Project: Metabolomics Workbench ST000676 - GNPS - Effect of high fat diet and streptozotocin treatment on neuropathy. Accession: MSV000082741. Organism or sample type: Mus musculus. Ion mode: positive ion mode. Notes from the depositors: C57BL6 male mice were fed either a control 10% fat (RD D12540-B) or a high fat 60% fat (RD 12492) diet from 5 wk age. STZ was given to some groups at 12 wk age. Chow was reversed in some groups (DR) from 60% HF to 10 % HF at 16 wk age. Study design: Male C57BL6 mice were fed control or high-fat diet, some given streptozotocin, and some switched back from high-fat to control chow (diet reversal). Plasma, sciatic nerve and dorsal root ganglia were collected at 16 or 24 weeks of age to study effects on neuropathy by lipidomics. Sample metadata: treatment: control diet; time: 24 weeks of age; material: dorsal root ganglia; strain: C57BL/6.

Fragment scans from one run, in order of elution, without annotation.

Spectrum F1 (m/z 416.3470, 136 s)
59.0633,27;
295.1927,6;
296.1978,19;
297.2800,16;
356.2196,5;
399.3315,1;
399.3492,2;
416.3487,100

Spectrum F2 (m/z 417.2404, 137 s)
59.0630,59;
60.0631,8;
60.0753,3;
295.1896,3;
295.2037,7;
296.1972,16;
297.2005,18;
297.2746,11;
298.2794,35;
335.1208,5;
339.2433,2;
357.2283,3;
376.2021,9;
382.3397,3;
399.2868,3;
399.3262,7;
399.3502,4;
400.3193,3;
417.2375,100

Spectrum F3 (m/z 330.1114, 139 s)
91.0560,60;
149.0236,86;
205.0843,31;
238.0585,10;
239.0674,10;
245.2307,5;
252.0652,6;
253.2172,7;
263.2396,14;
281.2513,11;
295.2631,7;
302.1088,4;
312.1093,13;
312.1431,5;
313.1436,100;
313.2349,7;
313.2748,17;
315.0863,6;
330.1127,100

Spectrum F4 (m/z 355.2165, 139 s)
295.1942,100;
355.2182,24

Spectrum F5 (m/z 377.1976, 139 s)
98.9723,5;
217.0556,14;
256.9655,41;
261.0455,19;
295.1948,100;
317.1843,4;
336.2220,21;
377.2010,94

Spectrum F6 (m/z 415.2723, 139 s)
119.0838,6;
295.1944,100;
355.2192,25

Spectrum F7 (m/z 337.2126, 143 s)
59.0630,100;
279.0932,5;
280.2971,4

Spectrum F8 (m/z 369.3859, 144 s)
59.0619,3;
88.1117,23;
135.0795,5;
140.1394,4;
140.1477,4;
168.1714,4;
183.2002,4;
247.1746,7;
256.2556,3;
282.2816,56;
295.1561,3;
301.1323,7;
301.1531,9;
310.2838,17;
316.1015,3;
334.3033,4;
335.2939,6;
351.3372,6;
352.2388,4;
352.2812,7;
352.3181,10;
369.3828,100

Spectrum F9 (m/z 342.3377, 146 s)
301.1422,100;
325.3129,21;
342.3400,10

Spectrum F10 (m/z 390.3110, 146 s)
81.0745,5;
109.1003,6;
123.1134,6;
212.2025,4;
219.2047,5;
237.2119,5;
263.2346,5;
301.2832,23;
319.3007,67;
336.3257,100;
336.3719,6;
337.3060,7;
337.3193,15;
349.0671,18;
354.3375,23;
355.0848,6;
355.2465,4;
355.2847,18;
372.3011,4;
372.3108,6;
373.2932,4;
373.3182,14

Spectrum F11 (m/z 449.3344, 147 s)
59.0616,100;
375.2825,17;
389.2461,36

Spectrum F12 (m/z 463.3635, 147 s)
403.2138,100;
403.3304,4;
404.2008,6;
463.3621,51

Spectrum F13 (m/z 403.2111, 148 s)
59.0634,4;
200.1641,2;
216.1635,2;
244.2091,2;
249.1681,2;
284.2719,2;
321.2115,39;
326.2790,2;
329.1714,2;
343.2140,7;
343.2874,6;
362.2381,5;
403.2160,100

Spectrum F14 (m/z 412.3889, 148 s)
59.0639,24;
371.2260,6;
376.3196,64;
377.3538,3;
395.3522,3;
412.3909,100

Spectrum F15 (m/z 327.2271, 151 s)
59.0638,1;
77.0410,1;
98.9846,5;
152.0623,4;
153.0674,2;
168.0581,1;
174.9919,5;
215.0227,5;
228.0952,2;
229.1025,1;
233.0388,1;
251.0015,3;
251.0422,1;
268.2544,1;
282.2770,3;
292.2952,2;
309.2419,1;
309.2882,2;
309.3179,2;
310.2846,1;
310.3042,1;
327.2263,100

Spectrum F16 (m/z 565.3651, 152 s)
296.2885,8;
358.2762,9;
435.3022,100;
547.3564,51;
565.3616,83

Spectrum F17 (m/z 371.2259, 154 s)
59.0633,17;
88.1160,4;
102.1288,23;
129.0517,3;
147.0600,3;
259.1019,2;
268.9949,5;
270.2778,32;
270.3012,2;
273.1041,2;
310.3092,3;
312.1581,2;
319.3100,2;
326.3208,7;
336.3277,3;
353.3574,7;
353.3741,5;
354.2831,2;
354.3383,9;
371.2281,100

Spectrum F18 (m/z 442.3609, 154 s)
59.0638,34;
85.0312,13;
88.1138,39;
89.1167,19;
321.2019,25;
322.2158,100;
323.2247,13;
327.2978,40;
341.0865,13;
371.2913,10;
379.2670,10;
382.2401,26;
384.3111,29;
384.3374,14;
384.3961,12;
389.3398,7;
407.2325,11;
407.2539,14;
407.2731,7;
407.3906,14;
425.2638,11;
425.3846,18

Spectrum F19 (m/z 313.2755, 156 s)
65.0387,5;
91.0548,90;
149.0226,100;
205.0855,33;
239.0700,7;
263.2324,5;
268.2713,5;
295.3141,8;
313.2712,52

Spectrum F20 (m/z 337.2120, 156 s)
59.0633,100;
279.0935,6;
302.2877,8;
337.2127,63

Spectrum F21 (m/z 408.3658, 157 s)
71.0875,4;
89.0615,13;
121.0275,4;
129.1019,5;
130.1542,6;
133.0849,16;
149.0225,57;
167.0347,14;
177.1147,6;
195.1221,94;
250.1714,10;
251.0330,4;
251.0485,22;
252.2286,4;
261.1439,5;
390.3894,10;
391.2206,6;
391.2747,9;
391.2893,19;
391.3435,100;
408.3645,89

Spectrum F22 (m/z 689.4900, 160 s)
133.0854,12;
133.0944,4;
177.1103,2;
227.1187,7;
376.3153,3;
397.2094,10;
416.2369,3;
484.3582,4;
484.3771,26;
627.2250,4;
654.4697,20;
680.9828,42;
689.4859,100

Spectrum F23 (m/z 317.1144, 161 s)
98.9738,2;
135.1171,2;
138.0499,2;
149.0575,7;
191.1029,1;
240.2393,1;
256.2590,2;
256.9635,19;
257.2670,10;
271.2825,1;
276.2975,16;
300.2693,2;
317.1174,100

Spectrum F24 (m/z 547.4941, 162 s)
88.1129,6;
268.3001,8;
269.2991,12;
292.2049,4;
292.2204,3;
460.3939,40;
487.1838,2;
487.2722,3;
530.3698,4;
530.3964,3;
547.4957,100

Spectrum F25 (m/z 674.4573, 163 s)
184.0813,24;
227.1307,15;
267.1217,63;
284.3257,30;
377.3350,15;
415.1799,100;
433.1790,25;
433.1931,35;
471.2567,55;
489.2410,16;
511.3967,13;
527.2756,27;
527.2985,27;
527.3277,17;
545.2991,46;
545.3381,14;
549.0178,46;
579.0532,33;
601.3568,58;
639.4227,25;
639.4517,31;
657.4375,42

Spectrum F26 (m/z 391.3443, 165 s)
149.0236,100;
167.0346,12;
279.1601,8;
391.3454,4

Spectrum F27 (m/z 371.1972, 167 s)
59.0626,11;
88.1128,6;
310.3094,100;
353.3358,8;
354.3441,90

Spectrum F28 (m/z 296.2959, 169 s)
149.0235,100;
205.0856,15;
279.1587,15;
296.2951,31

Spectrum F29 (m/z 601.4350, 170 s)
89.0678,5;
313.2931,5;
480.7970,44;
539.1668,13;
540.2088,20;
541.2253,100;
541.3715,27;
566.4163,28;
584.4142,14;
584.4484,56;
592.9215,73

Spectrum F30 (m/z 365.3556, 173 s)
58.0688,9;
59.0633,5;
88.1138,5;
140.1461,15;
149.0261,5;
149.0574,4;
225.0821,8;
226.1799,3;
235.0525,3;
235.0847,7;
251.0829,35;
252.0891,31;
253.0973,46;
265.0901,3;
266.1022,10;
274.1972,2;
279.1579,3;
308.7862,3;
320.2903,3;
320.3040,6;
350.2020,10;
365.3564,100
